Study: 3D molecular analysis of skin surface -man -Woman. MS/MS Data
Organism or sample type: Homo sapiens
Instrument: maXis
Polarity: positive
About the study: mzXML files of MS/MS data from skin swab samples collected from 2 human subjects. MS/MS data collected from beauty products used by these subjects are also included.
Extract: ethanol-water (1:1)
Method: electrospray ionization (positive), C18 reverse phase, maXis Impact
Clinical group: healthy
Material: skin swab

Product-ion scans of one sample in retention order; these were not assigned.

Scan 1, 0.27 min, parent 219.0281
104.106 Th / 999
127.042 Th / 276
145.047 Th / 358
147.074 Th / 239
149.009 Th / 358
149.029 Th / 276
150.973 Th / 328
154.076 Th / 306
157.055 Th / 343
158.026 Th / 403
160.130 Th / 410
161.031 Th / 268
173.017 Th / 440
174.045 Th / 395
174.947 Th / 418
174.994 Th / 455
175.033 Th / 298
177.008 Th / 992
177.059 Th / 350
179.093 Th / 343
191.045 Th / 298
201.085 Th / 358
202.089 Th / 328
203.035 Th / 246
203.997 Th / 268
217.121 Th / 291
217.189 Th / 231
219.024 Th / 850

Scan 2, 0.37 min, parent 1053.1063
115.084 Th / 159
133.095 Th / 228
135.902 Th / 170
174.033 Th / 236
244.079 Th / 155
280.180 Th / 159
286.875 Th / 201
304.019 Th / 186
321.921 Th / 163
446.951 Th / 166
453.964 Th / 221
454.939 Th / 135
472.198 Th / 135
496.014 Th / 186
543.985 Th / 174
565.941 Th / 147
565.977 Th / 213
681.092 Th / 139
711.837 Th / 174
746.884 Th / 163
789.979 Th / 182
790.024 Th / 163
857.504 Th / 151
861.986 Th / 178
914.817 Th / 139
922.014 Th / 999
922.998 Th / 283
931.652 Th / 139

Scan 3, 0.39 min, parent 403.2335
87.938 Th / 194
116.073 Th / 300
117.070 Th / 186
171.139 Th / 154
195.024 Th / 233
211.118 Th / 134
215.142 Th / 130
219.045 Th / 174
229.159 Th / 205
242.996 Th / 158
247.127 Th / 197
257.160 Th / 146
279.035 Th / 158
281.240 Th / 130
284.238 Th / 213
285.098 Th / 194
290.127 Th / 158
299.170 Th / 134
301.187 Th / 126
304.991 Th / 186
313.017 Th / 197
314.148 Th / 174
329.181 Th / 213
330.002 Th / 186
361.111 Th / 182
386.222 Th / 154
401.203 Th / 174
403.233 Th / 999

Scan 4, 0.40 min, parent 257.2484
105.033 Th / 338
111.080 Th / 370
129.096 Th / 298
142.096 Th / 354
149.137 Th / 282
153.061 Th / 435
153.091 Th / 354
168.073 Th / 314
169.057 Th / 322
187.166 Th / 354
187.921 Th / 427
196.142 Th / 387
197.127 Th / 774
199.088 Th / 395
213.025 Th / 306
213.072 Th / 290
213.188 Th / 322
220.160 Th / 290
221.026 Th / 346
228.055 Th / 290
238.109 Th / 266
239.145 Th / 274
242.115 Th / 346
242.151 Th / 999
243.129 Th / 749
255.052 Th / 290
255.150 Th / 306
257.248 Th / 902

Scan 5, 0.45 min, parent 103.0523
89.611 Th / 273
91.978 Th / 244
100.978 Th / 288
103.053 Th / 999

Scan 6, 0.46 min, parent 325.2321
74.970 Th / 406
114.085 Th / 357
114.141 Th / 65
120.080 Th / 707
122.082 Th / 349
124.043 Th / 390
136.971 Th / 503
140.002 Th / 422
173.066 Th / 439
176.125 Th / 779
177.128 Th / 390
178.135 Th / 211
179.068 Th / 430
189.012 Th / 292
192.069 Th / 341
217.032 Th / 260
224.189 Th / 357
226.016 Th / 528
258.294 Th / 211
265.091 Th / 333
275.201 Th / 227
283.970 Th / 414
285.278 Th / 999
285.303 Th / 171
288.005 Th / 235
290.975 Th / 235
302.127 Th / 292
303.297 Th / 447

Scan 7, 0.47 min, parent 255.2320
109.099 Th / 243
110.067 Th / 296
120.078 Th / 171
123.116 Th / 342
129.085 Th / 217
133.035 Th / 210
151.145 Th / 348
158.985 Th / 361
166.085 Th / 250
171.173 Th / 256
181.157 Th / 191
193.974 Th / 145
202.115 Th / 99
207.043 Th / 151
208.012 Th / 158
211.196 Th / 237
216.200 Th / 283
219.209 Th / 618
220.216 Th / 270
229.211 Th / 204
234.996 Th / 315
235.115 Th / 283
236.059 Th / 335
236.941 Th / 322
237.222 Th / 223
238.217 Th / 302
240.159 Th / 309
253.118 Th / 999

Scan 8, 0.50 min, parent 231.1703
109.080 Th / 318
113.956 Th / 187
114.941 Th / 216
116.070 Th / 255
122.082 Th / 284
134.968 Th / 114
172.182 Th / 210
185.181 Th / 238
187.987 Th / 210
188.968 Th / 204
191.959 Th / 176
195.079 Th / 301
196.064 Th / 267
197.077 Th / 182
204.947 Th / 295
211.003 Th / 131
211.098 Th / 324
212.085 Th / 210
215.136 Th / 272
216.048 Th / 199
217.088 Th / 131
217.766 Th / 119
228.943 Th / 250
229.082 Th / 307
229.156 Th / 999
231.168 Th / 318

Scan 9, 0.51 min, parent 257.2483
101.074 Th / 293
107.089 Th / 344
111.030 Th / 388
113.103 Th / 491
115.087 Th / 258
127.069 Th / 362
131.107 Th / 241
132.105 Th / 388
138.944 Th / 301
168.897 Th / 310
175.122 Th / 224
177.949 Th / 396
181.120 Th / 353
191.069 Th / 388
192.884 Th / 370
197.122 Th / 293
200.092 Th / 336
221.080 Th / 336
221.115 Th / 301
228.916 Th / 379
240.156 Th / 336
241.954 Th / 215
242.147 Th / 999
242.183 Th / 233
243.132 Th / 336
243.296 Th / 215

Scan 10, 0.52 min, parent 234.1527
78.986 Th / 753
94.064 Th / 615
99.942 Th / 676
110.063 Th / 169
113.057 Th / 246
120.078 Th / 200
147.047 Th / 553
166.988 Th / 999
170.050 Th / 584
175.051 Th / 599
177.946 Th / 615
181.980 Th / 830
185.165 Th / 738
189.957 Th / 553
189.995 Th / 615
192.980 Th / 492
202.122 Th / 707
204.124 Th / 215
212.129 Th / 938
214.160 Th / 476
215.142 Th / 569
216.124 Th / 722
217.106 Th / 753
219.063 Th / 676
219.178 Th / 691
232.073 Th / 599
232.105 Th / 569
232.149 Th / 968

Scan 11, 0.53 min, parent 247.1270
110.024 Th / 194
110.044 Th / 207
127.972 Th / 202
128.038 Th / 216
132.100 Th / 211
141.101 Th / 387
166.083 Th / 202
169.096 Th / 194
172.080 Th / 273
172.114 Th / 224
176.066 Th / 229
183.983 Th / 207
187.110 Th / 431
188.101 Th / 189
200.129 Th / 233
201.122 Th / 999
202.136 Th / 185
211.104 Th / 207
211.136 Th / 172
211.768 Th / 242
212.098 Th / 414
226.064 Th / 176
226.948 Th / 176
229.116 Th / 365
229.142 Th / 220
230.123 Th / 185
231.116 Th / 167
247.128 Th / 568

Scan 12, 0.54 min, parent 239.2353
101.934 Th / 500
109.101 Th / 484
111.141 Th / 629
120.087 Th / 999
121.079 Th / 596
130.045 Th / 612
137.022 Th / 693
146.098 Th / 500
158.103 Th / 967
171.976 Th / 757
176.069 Th / 661
177.005 Th / 854
177.941 Th / 677
178.975 Th / 757
179.068 Th / 661
181.050 Th / 806
181.079 Th / 548
195.121 Th / 451
198.959 Th / 355
205.192 Th / 564
211.133 Th / 371
219.134 Th / 790
223.210 Th / 661
229.124 Th / 661
237.125 Th / 822

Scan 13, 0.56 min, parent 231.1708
115.037 Th / 222
116.066 Th / 212
117.079 Th / 212
132.100 Th / 188
134.105 Th / 236
136.122 Th / 68
146.033 Th / 222
160.018 Th / 319
162.112 Th / 314
166.120 Th / 101
179.972 Th / 53
181.999 Th / 222
183.040 Th / 193
185.141 Th / 135
186.171 Th / 58
187.145 Th / 256
188.221 Th / 212
192.983 Th / 150
213.165 Th / 169
215.139 Th / 569
229.030 Th / 179
229.072 Th / 241
229.120 Th / 135
229.153 Th / 999
231.173 Th / 232

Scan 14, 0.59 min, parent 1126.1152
118.104 Th / 411
132.107 Th / 206
188.070 Th / 543
189.077 Th / 213
205.099 Th / 309
206.094 Th / 264
251.103 Th / 272
261.133 Th / 301
366.117 Th / 455
389.114 Th / 184
503.175 Th / 294
525.954 Th / 309
529.640 Th / 206
635.188 Th / 191
678.404 Th / 176
743.000 Th / 309
756.892 Th / 301
799.426 Th / 242
803.772 Th / 206
821.837 Th / 264
853.790 Th / 206
922.008 Th / 999
922.986 Th / 191
923.432 Th / 176
943.945 Th / 404
948.107 Th / 228
1012.138 Th / 257
1102.438 Th / 184

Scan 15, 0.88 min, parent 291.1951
109.109 Th / 225
147.054 Th / 225
153.056 Th / 150
158.118 Th / 183
160.131 Th / 999
161.123 Th / 75
183.102 Th / 133
251.091 Th / 112
255.211 Th / 162
273.214 Th / 58
274.136 Th / 154
277.139 Th / 146

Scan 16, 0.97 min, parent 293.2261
78.018 Th / 86
102.091 Th / 602
111.051 Th / 398
112.081 Th / 408
120.078 Th / 430
124.109 Th / 365
142.127 Th / 999
150.133 Th / 408
160.128 Th / 419
161.141 Th / 204
166.095 Th / 355
174.991 Th / 419
179.071 Th / 473
186.087 Th / 462
221.934 Th / 54
232.079 Th / 591
240.807 Th / 312
241.026 Th / 129
247.111 Th / 376
252.126 Th / 387
257.141 Th / 387
259.140 Th / 376
273.208 Th / 387
276.895 Th / 355
276.991 Th / 376
277.113 Th / 645
291.240 Th / 494

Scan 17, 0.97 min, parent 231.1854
91.100 Th / 899
102.971 Th / 749
107.071 Th / 666
116.071 Th / 899
118.084 Th / 999
123.936 Th / 516
144.960 Th / 966
158.116 Th / 666
167.071 Th / 350
174.055 Th / 716
183.112 Th / 666
186.990 Th / 666
189.954 Th / 616
190.965 Th / 599
192.972 Th / 782
203.846 Th / 416
209.056 Th / 583
213.159 Th / 566
214.134 Th / 549
226.220 Th / 899
229.070 Th / 915
229.115 Th / 632
229.151 Th / 483
229.214 Th / 616

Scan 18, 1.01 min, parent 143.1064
97.064 Th / 398
115.057 Th / 313
117.059 Th / 330
121.994 Th / 474
125.053 Th / 372
125.091 Th / 372
141.092 Th / 398
143.105 Th / 999

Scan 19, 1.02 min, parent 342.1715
152.031 Th / 237
183.097 Th / 999
184.105 Th / 323
193.083 Th / 338
214.040 Th / 374
214.259 Th / 302
221.157 Th / 381
229.024 Th / 345
249.020 Th / 93
282.272 Th / 201
283.072 Th / 331
284.315 Th / 280
297.159 Th / 216
325.056 Th / 259
327.083 Th / 367

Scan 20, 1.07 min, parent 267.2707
109.098 Th / 615
136.078 Th / 948
138.949 Th / 666
140.046 Th / 999
152.083 Th / 999
158.917 Th / 948
178.978 Th / 896
221.029 Th / 307
221.130 Th / 973
222.909 Th / 948
248.126 Th / 922
265.107 Th / 871

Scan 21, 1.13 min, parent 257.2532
95.086 Th / 500
101.058 Th / 548
117.109 Th / 621
135.116 Th / 439
139.111 Th / 524
142.940 Th / 536
163.038 Th / 718
167.138 Th / 500
185.081 Th / 402
185.160 Th / 658
186.968 Th / 402
187.919 Th / 487
189.127 Th / 451
195.115 Th / 439
201.178 Th / 548
209.073 Th / 646
215.198 Th / 999
218.998 Th / 633
219.022 Th / 536
219.208 Th / 633
221.044 Th / 768
221.121 Th / 487
221.160 Th / 536
229.220 Th / 439
241.144 Th / 585
241.212 Th / 597
255.093 Th / 402
255.236 Th / 707

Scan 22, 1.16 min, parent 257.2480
111.049 Th / 154
111.082 Th / 209
167.135 Th / 272
169.011 Th / 400
177.156 Th / 400
180.791 Th / 136
203.085 Th / 472
203.999 Th / 281
213.933 Th / 318
219.208 Th / 309
220.225 Th / 372
224.153 Th / 490
234.960 Th / 327
237.231 Th / 445
239.229 Th / 291
240.162 Th / 409
250.077 Th / 509
253.003 Th / 209
255.230 Th / 200
257.249 Th / 999

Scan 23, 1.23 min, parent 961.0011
200.836 Th / 358
201.225 Th / 434
215.928 Th / 188
327.919 Th / 943
485.691 Th / 113
489.206 Th / 980
549.284 Th / 773
587.171 Th / 546
681.034 Th / 546
693.043 Th / 829
723.871 Th / 622
748.554 Th / 848
749.813 Th / 94
768.738 Th / 735
770.913 Th / 735
778.958 Th / 434
788.966 Th / 792
807.482 Th / 886
824.549 Th / 415
849.741 Th / 735
860.975 Th / 452
868.114 Th / 603
880.927 Th / 584
906.540 Th / 754
906.642 Th / 188
944.880 Th / 641
945.009 Th / 999
957.968 Th / 283

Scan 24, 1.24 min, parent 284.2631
118.110 Th / 934
127.037 Th / 655
132.007 Th / 622
143.108 Th / 655
166.135 Th / 655
171.134 Th / 704
192.080 Th / 786
193.996 Th / 459
225.101 Th / 590
226.214 Th / 573
248.248 Th / 655
249.092 Th / 639
257.253 Th / 917
265.223 Th / 573
265.249 Th / 475
269.284 Th / 688
282.128 Th / 557
282.262 Th / 999

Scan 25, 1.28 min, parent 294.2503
111.080 Th / 547
115.955 Th / 505
116.002 Th / 663
136.074 Th / 400
142.128 Th / 894
160.129 Th / 999
164.067 Th / 53
166.082 Th / 421
208.987 Th / 315
225.140 Th / 295
232.953 Th / 452
235.088 Th / 452
239.035 Th / 53
244.923 Th / 484
263.770 Th / 610
267.071 Th / 505
277.121 Th / 831
277.176 Th / 379
278.121 Th / 400
292.097 Th / 410

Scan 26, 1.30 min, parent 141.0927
97.060 Th / 377
97.966 Th / 422
102.000 Th / 588
107.081 Th / 599
111.003 Th / 411
111.080 Th / 488
121.971 Th / 999
125.097 Th / 633
128.031 Th / 621
139.043 Th / 411

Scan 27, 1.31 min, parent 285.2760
117.092 Th / 449
130.911 Th / 356
131.005 Th / 271
135.114 Th / 508
139.922 Th / 279
184.097 Th / 466
186.147 Th / 195
195.101 Th / 288
209.108 Th / 245
213.002 Th / 491
215.137 Th / 262
225.111 Th / 711
226.235 Th / 313
237.215 Th / 643
239.007 Th / 144
239.145 Th / 313
240.159 Th / 449
243.235 Th / 237
244.042 Th / 517
244.985 Th / 169
247.239 Th / 279
248.132 Th / 372
249.058 Th / 322
252.171 Th / 296
265.253 Th / 550
267.026 Th / 390
283.146 Th / 372
285.279 Th / 999

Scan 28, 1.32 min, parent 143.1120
103.036 Th / 370
123.080 Th / 258
125.051 Th / 179
125.093 Th / 999

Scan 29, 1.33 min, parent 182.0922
88.911 Th / 716
95.042 Th / 415
97.967 Th / 490
99.043 Th / 886
100.938 Th / 848
124.045 Th / 659
134.934 Th / 679
141.955 Th / 999
143.962 Th / 811
146.992 Th / 773
159.968 Th / 905
160.049 Th / 339
162.039 Th / 584
165.096 Th / 811
180.130 Th / 679

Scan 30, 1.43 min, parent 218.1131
130.998 Th / 821
155.102 Th / 866
174.993 Th / 977
179.962 Th / 999
183.094 Th / 977
197.041 Th / 599
201.943 Th / 888
216.089 Th / 844

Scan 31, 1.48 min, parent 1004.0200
132.176 Th / 34
137.004 Th / 137
203.900 Th / 34
223.096 Th / 89
296.972 Th / 34
384.109 Th / 253
384.137 Th / 150
436.839 Th / 280
470.954 Th / 41
544.185 Th / 137
552.939 Th / 171
652.845 Th / 192
775.868 Th / 267
785.153 Th / 55
788.922 Th / 301
854.651 Th / 226
888.956 Th / 137
928.059 Th / 130
929.764 Th / 205
943.999 Th / 999
944.979 Th / 198
945.043 Th / 274
949.781 Th / 185
977.695 Th / 137

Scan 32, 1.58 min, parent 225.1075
98.982 Th / 329
106.115 Th / 245
106.958 Th / 269
106.993 Th / 78
113.958 Th / 299
131.003 Th / 168
141.092 Th / 209
143.957 Th / 227
181.093 Th / 341
182.973 Th / 335
183.034 Th / 245
183.139 Th / 90
183.158 Th / 114
185.981 Th / 299
191.122 Th / 257
206.137 Th / 299
209.194 Th / 233
223.092 Th / 425
225.109 Th / 999

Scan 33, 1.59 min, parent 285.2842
103.076 Th / 351
137.134 Th / 450
141.978 Th / 66
144.096 Th / 395
153.130 Th / 373
169.019 Th / 373
183.088 Th / 439
187.178 Th / 516
199.004 Th / 582
223.201 Th / 604
229.127 Th / 538
243.238 Th / 538
257.241 Th / 999
265.272 Th / 571
283.151 Th / 274

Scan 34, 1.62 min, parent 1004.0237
215.064 Th / 472
284.077 Th / 406
552.840 Th / 395
588.590 Th / 384
617.022 Th / 428
628.919 Th / 252
655.736 Th / 395
690.829 Th / 318
701.952 Th / 384
708.220 Th / 329
721.871 Th / 274
721.945 Th / 252
774.615 Th / 340
808.342 Th / 296
809.333 Th / 461
880.407 Th / 450
883.788 Th / 274
904.295 Th / 439
914.106 Th / 329
922.000 Th / 373
933.092 Th / 329
943.992 Th / 999
944.079 Th / 395
944.999 Th / 461
945.187 Th / 307
971.773 Th / 417
975.729 Th / 373
1001.403 Th / 252

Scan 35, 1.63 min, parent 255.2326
89.058 Th / 423
91.052 Th / 423
107.091 Th / 378
123.107 Th / 423
134.034 Th / 414
137.132 Th / 360
149.130 Th / 405
151.039 Th / 351
153.125 Th / 333
159.133 Th / 378
163.115 Th / 468
167.150 Th / 522
175.080 Th / 513
175.112 Th / 342
193.163 Th / 477
197.080 Th / 459
204.941 Th / 522
215.963 Th / 360
217.129 Th / 459
218.051 Th / 351
219.210 Th / 666
220.209 Th / 387
221.026 Th / 423
237.223 Th / 999
239.153 Th / 369
251.867 Th / 495
253.104 Th / 450
255.231 Th / 441

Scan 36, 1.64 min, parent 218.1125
110.971 Th / 682
112.875 Th / 793
113.004 Th / 872
120.087 Th / 523
123.085 Th / 824
157.084 Th / 603
167.101 Th / 618
175.939 Th / 428
176.939 Th / 697
182.031 Th / 492
183.099 Th / 539
197.094 Th / 824
198.956 Th / 396
199.094 Th / 412
201.110 Th / 539
205.123 Th / 999

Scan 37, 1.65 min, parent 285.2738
120.024 Th / 361
121.103 Th / 323
157.046 Th / 438
158.968 Th / 346
165.987 Th / 292
181.160 Th / 353
186.166 Th / 361
193.996 Th / 323
195.101 Th / 377
195.176 Th / 315
197.005 Th / 361
197.077 Th / 323
199.178 Th / 384
203.082 Th / 453
205.197 Th / 353
223.090 Th / 469
224.099 Th / 338
226.109 Th / 323
227.014 Th / 323
229.121 Th / 292
244.988 Th / 377
258.240 Th / 292
262.253 Th / 292
265.152 Th / 377
268.266 Th / 300
275.261 Th / 615
283.146 Th / 999
285.276 Th / 346

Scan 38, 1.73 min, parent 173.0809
91.052 Th / 643
113.019 Th / 677
114.965 Th / 847
115.035 Th / 762
129.101 Th / 745
131.004 Th / 796
132.103 Th / 999
137.064 Th / 779
139.073 Th / 830
145.137 Th / 830

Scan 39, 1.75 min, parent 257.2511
103.072 Th / 580
135.110 Th / 654
157.101 Th / 555
163.147 Th / 629
164.927 Th / 604
165.091 Th / 629
168.176 Th / 641
171.142 Th / 666
174.081 Th / 506
175.033 Th / 703
187.949 Th / 629
193.116 Th / 543
194.083 Th / 728
195.068 Th / 555
195.093 Th / 543
195.132 Th / 666
196.887 Th / 604
198.962 Th / 481
199.167 Th / 530
206.085 Th / 555
219.963 Th / 469
229.216 Th / 629
233.142 Th / 999
237.219 Th / 493
238.226 Th / 543
239.144 Th / 617
255.087 Th / 481
255.157 Th / 752

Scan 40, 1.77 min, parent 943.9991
133.983 Th / 233
172.938 Th / 178
241.150 Th / 253
343.109 Th / 267
602.896 Th / 192
626.610 Th / 294
651.041 Th / 260
662.051 Th / 123
758.005 Th / 219
780.993 Th / 164
866.661 Th / 75
866.790 Th / 144
905.975 Th / 34
943.994 Th / 999

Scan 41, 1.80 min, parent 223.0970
113.061 Th / 110
129.094 Th / 100
134.996 Th / 136
141.956 Th / 113
149.128 Th / 136
153.961 Th / 61
156.977 Th / 155
157.981 Th / 184
174.086 Th / 162
180.125 Th / 120
182.965 Th / 100
182.994 Th / 152
183.981 Th / 149
189.135 Th / 142
191.023 Th / 87
195.123 Th / 165
201.000 Th / 110
202.000 Th / 139
203.156 Th / 129
204.898 Th / 120
207.101 Th / 184
210.044 Th / 152
221.035 Th / 178
221.068 Th / 204
223.093 Th / 999

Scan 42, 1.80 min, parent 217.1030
98.906 Th / 250
109.103 Th / 375
117.068 Th / 273
125.096 Th / 421
138.979 Th / 375
142.985 Th / 406
144.080 Th / 999
174.988 Th / 414
181.082 Th / 289
183.104 Th / 312
186.120 Th / 484
193.006 Th / 250
194.946 Th / 211
199.082 Th / 414
199.089 Th / 304
199.098 Th / 445
215.046 Th / 195
215.090 Th / 359
217.101 Th / 429

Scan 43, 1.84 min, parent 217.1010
107.048 Th / 248
132.082 Th / 335
136.088 Th / 295
143.070 Th / 241
144.079 Th / 999
144.122 Th / 228
145.080 Th / 342
165.093 Th / 282
174.985 Th / 268
176.928 Th / 261
183.100 Th / 516
187.036 Th / 302
190.053 Th / 248
199.097 Th / 215
199.136 Th / 309
202.059 Th / 101
213.075 Th / 255
217.104 Th / 697

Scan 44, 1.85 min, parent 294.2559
94.095 Th / 191
115.953 Th / 182
120.074 Th / 164
121.068 Th / 173
121.083 Th / 209
136.074 Th / 107
140.041 Th / 160
143.123 Th / 146
150.092 Th / 306
160.132 Th / 999
161.133 Th / 209
166.074 Th / 89
179.074 Th / 115
186.087 Th / 107
208.067 Th / 191
211.220 Th / 146
211.981 Th / 253
219.096 Th / 155
219.216 Th / 164
235.057 Th / 244
235.091 Th / 186
253.063 Th / 146
272.968 Th / 235
278.094 Th / 195
279.131 Th / 240

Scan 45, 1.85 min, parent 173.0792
101.058 Th / 345
109.063 Th / 309
114.051 Th / 288
129.103 Th / 302
154.095 Th / 144
155.109 Th / 295
173.076 Th / 999

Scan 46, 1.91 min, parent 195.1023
79.080 Th / 489
99.958 Th / 999
113.941 Th / 673
120.074 Th / 714
124.975 Th / 734
151.968 Th / 612
155.035 Th / 999
163.975 Th / 367
173.011 Th / 958
177.005 Th / 775
177.111 Th / 754
181.061 Th / 693

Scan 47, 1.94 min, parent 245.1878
80.996 Th / 382
123.116 Th / 495
132.100 Th / 434
139.050 Th / 261
180.127 Th / 434
183.096 Th / 278
191.105 Th / 382
199.190 Th / 417
205.200 Th / 365
207.138 Th / 226
211.133 Th / 400
219.190 Th / 287
245.186 Th / 999

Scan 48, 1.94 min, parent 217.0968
112.028 Th / 505
119.086 Th / 389
139.005 Th / 347
144.077 Th / 999
145.080 Th / 452
146.086 Th / 389
152.009 Th / 252
155.062 Th / 558
156.078 Th / 126
159.088 Th / 431
174.988 Th / 431
177.005 Th / 663
178.119 Th / 579
180.039 Th / 505
181.085 Th / 505
183.100 Th / 831
192.997 Th / 621
197.956 Th / 431
198.965 Th / 463
199.128 Th / 463
201.011 Th / 379
213.054 Th / 326

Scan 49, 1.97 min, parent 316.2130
109.061 Th / 215
111.072 Th / 123
112.987 Th / 181
166.084 Th / 85
172.099 Th / 150
176.090 Th / 169
177.087 Th / 138
192.981 Th / 158
205.089 Th / 181
209.013 Th / 177
211.058 Th / 146
216.124 Th / 192
219.785 Th / 123
223.088 Th / 100
225.102 Th / 165
226.007 Th / 181
226.957 Th / 181
227.167 Th / 188
235.210 Th / 127
260.147 Th / 177
262.121 Th / 115
276.104 Th / 108
282.252 Th / 127
290.052 Th / 158
299.266 Th / 92
300.907 Th / 200
307.680 Th / 169
316.210 Th / 999

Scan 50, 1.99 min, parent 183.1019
97.968 Th / 999
105.056 Th / 593
113.956 Th / 114
139.031 Th / 406
141.960 Th / 364
145.005 Th / 510
159.968 Th / 146
161.065 Th / 406
165.087 Th / 624
165.930 Th / 198
181.133 Th / 395
181.171 Th / 416
183.101 Th / 801

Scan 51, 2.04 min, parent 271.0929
95.067 Th / 267
115.895 Th / 233
117.096 Th / 383
124.063 Th / 383
130.993 Th / 329
137.069 Th / 322
137.902 Th / 301
139.084 Th / 349
167.140 Th / 322
183.088 Th / 315
185.084 Th / 274
195.085 Th / 240
195.165 Th / 205
211.208 Th / 233
212.088 Th / 349
224.028 Th / 280
229.082 Th / 999
229.214 Th / 410
230.291 Th / 68
240.048 Th / 349
243.228 Th / 329
248.054 Th / 280
251.233 Th / 246
254.121 Th / 103
266.168 Th / 363
269.091 Th / 253
269.134 Th / 274
